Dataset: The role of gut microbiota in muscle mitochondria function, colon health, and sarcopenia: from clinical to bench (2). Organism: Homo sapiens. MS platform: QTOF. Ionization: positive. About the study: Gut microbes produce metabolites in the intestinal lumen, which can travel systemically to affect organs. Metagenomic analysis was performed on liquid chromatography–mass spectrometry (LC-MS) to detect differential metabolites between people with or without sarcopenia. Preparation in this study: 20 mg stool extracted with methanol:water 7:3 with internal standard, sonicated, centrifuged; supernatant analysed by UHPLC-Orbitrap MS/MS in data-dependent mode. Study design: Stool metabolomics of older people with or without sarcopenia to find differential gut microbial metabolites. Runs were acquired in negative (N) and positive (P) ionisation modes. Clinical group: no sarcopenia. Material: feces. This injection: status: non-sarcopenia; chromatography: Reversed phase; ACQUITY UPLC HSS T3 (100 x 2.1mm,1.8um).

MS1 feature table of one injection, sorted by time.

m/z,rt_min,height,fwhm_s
256.262,6.74,4.3e2,2
80.948,6.75,2.6e2,4
316.285,6.80,5.0e2,5
261.102,6.80,3.0e2,6
369.224,6.81,4.3e2,55
229.140,6.81,2.8e2,7
351.214,6.82,1.1e3,70
416.196,6.82,1.1e3,4
364.269,6.82,3.6e2,11
283.190,6.85,4.3e2,39
277.177,6.86,3.6e2,17
186.119,6.86,2.8e2,3
333.203,6.87,1.1e3,63
109.064,6.87,5.7e2,3
97.065,6.87,4.2e2,3
439.212,6.91,9.2e2,3
319.190,6.92,1.0e3,4
316.285,6.92,8.3e2,4
359.183,6.92,7.2e2,3
240.987,6.92,3.3e2,16
157.974,6.96,3.8e2,14
275.200,6.97,3.2e2,8
714.302,6.97,3.0e2,2
95.086,6.99,3.6e2,13
395.240,7.00,6.1e2,2
535.269,7.00,4.2e2,30
347.182,7.00,3.2e2,14
221.153,7.00,2.9e2,6
287.139,7.01,9.0e2,3
416.196,7.01,7.5e2,9
267.196,7.01,2.8e2,12
337.235,7.01,4.0e2,4
346.258,7.04,8.4e2,56
237.184,7.04,3.3e2,10
250.177,7.05,2.4e2,3
313.237,7.06,2.8e2,3
569.213,7.06,3.8e2,2
240.988,7.06,3.2e2,7
716.315,7.07,3.2e2,5
418.211,7.08,4.7e2,3
207.158,7.08,2.6e2,4
280.263,7.09,7.2e2,3
417.202,7.09,4.8e2,8
449.226,7.09,3.9e2,2
448.223,7.10,8.0e2,4
275.200,7.11,3.1e2,7
795.473,7.13,4.9e2,4
89.060,7.14,3.2e2,6
253.216,7.15,7.2e2,31
483.292,7.15,6.5e2,3
364.269,7.16,4.1e2,22
255.195,7.16,3.8e2,35
288.290,7.19,1.0e3,13
286.238,7.19,3.4e2,24
280.263,7.21,6.0e2,4
373.273,7.22,5.9e2,3
318.300,7.22,3.4e2,4
429.239,7.23,4.2e2,2
519.328,7.23,2.2e2,2
529.889,7.26,4.3e2,79
258.279,7.28,8.3e2,4
89.060,7.28,3.5e2,11
82.998,7.28,2.7e2,6
335.219,7.30,1.0e3,54
369.347,7.30,4.1e2,3
130.159,7.30,4.1e2,55
305.173,7.31,4.3e2,4
228.196,7.31,3.5e2,18
277.177,7.31,2.6e2,4
107.967,7.33,5.0e2,63
262.981,7.34,6.6e2,60
119.085,7.35,8.4e2,3
107.070,7.35,3.0e2,5
432.238,7.36,1.0e3,3
453.167,7.36,8.9e2,3
240.987,7.36,3.3e2,20
337.235,7.37,6.5e2,5
297.242,7.37,5.8e2,14
315.253,7.37,4.4e2,2
535.269,7.38,4.3e2,19
95.086,7.38,2.7e2,2
229.140,7.39,3.3e2,8
201.055,7.41,9.6e2,3
329.005,7.41,4.0e2,3
327.007,7.41,3.0e2,3
339.250,7.43,3.1e2,3
323.183,7.44,3.3e2,7
585.268,7.45,3.8e2,4
275.200,7.46,2.8e2,5
288.159,7.46,1.1e3,3
279.232,7.46,3.1e2,5
714.302,7.47,4.5e2,2
581.237,7.50,9.2e2,4
582.243,7.50,5.8e2,3
338.967,7.50,5.8e2,83
583.251,7.50,3.6e2,3
89.060,7.50,3.5e2,4
453.347,7.50,3.3e2,2
237.184,7.50,2.6e2,4
291.193,7.51,1.0e3,24
